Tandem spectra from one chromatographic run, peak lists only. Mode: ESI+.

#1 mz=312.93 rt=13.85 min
strong (>30%): 264.91 276.91 294.92
medium (5-30%): 117.48 130.93 149.51 156.90 176.99 188.40 216.91 243.52 258.91 259.90 264.00 264.89 272.88 277.91 278.93

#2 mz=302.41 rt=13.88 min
strong (>30%): 128.07 160.82 194.73 218.93 222.93 227.88 245.12 254.92 256.89 261.91 263.91 264.39 271.39 281.91 287.89 302.30
medium (5-30%): 209.06 241.09

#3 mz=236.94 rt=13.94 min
strong (>30%): 45.61 120.95 132.99 159.00 160.02 160.91 168.47 168.98 182.95 184.92 186.93 198.93 199.92 200.95 203.93 218.95 230.97 234.95

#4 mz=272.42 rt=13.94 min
strong (>30%): 95.08 108.98 134.94 145.02 159.94 173.60 207.96 207.99 209.95 216.39 216.94 222.95 230.12 233.42 234.94 235.92 242.42 254.91

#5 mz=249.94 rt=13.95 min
strong (>30%): 62.25 109.58 120.69 120.73 132.45 135.05 156.91 159.97 166.93 170.96 176.90 176.94 176.98 180.93 198.93 204.71 216.94 234.95

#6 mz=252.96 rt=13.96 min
strong (>30%): 216.94 234.95
medium (5-30%): 53.18 97.51 99.05 101.52 139.77 145.71 155.92 174.98 177.40 183.91 195.92 198.93 199.42 200.92 231.92 252.95

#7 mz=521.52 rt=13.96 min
strong (>30%): 259.93 290.98 378.47 437.90 438.86 442.49 447.32 451.49 452.00 468.84 474.81 479.58 480.52 483.33 498.48 499.01 505.11 507.50

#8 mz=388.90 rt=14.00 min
strong (>30%): 77.11 149.02 183.91 185.90 230.92 260.92 261.95 270.05 271.89 300.90 305.08 325.24 328.94 329.96 332.85 345.38 354.91 387.31

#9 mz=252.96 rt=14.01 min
strong (>30%): 234.95
medium (5-30%): 59.96 122.97 148.45 163.13 167.91 177.90 183.92 196.59 198.93 212.92 213.92 216.94 218.89 235.96 236.95 240.44 252.97

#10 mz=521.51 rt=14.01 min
strong (>30%): 396.81 405.00 424.49 439.83 440.90 442.32 442.49 442.98 446.85 451.50 453.98 463.00 480.48 481.00 482.41 485.89 498.49 507.52

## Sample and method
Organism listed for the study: Bryozoan and Tunicates
Mass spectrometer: maXis
Preparation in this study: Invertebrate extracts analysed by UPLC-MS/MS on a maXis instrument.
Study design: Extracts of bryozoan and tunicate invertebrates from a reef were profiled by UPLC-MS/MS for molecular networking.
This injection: material: invertebrate extract (bryozoan or tunicate); method: UPLC-MS/MS, maXis
Project: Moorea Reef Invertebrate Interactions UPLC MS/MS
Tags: SILAC, Yeast
Accession: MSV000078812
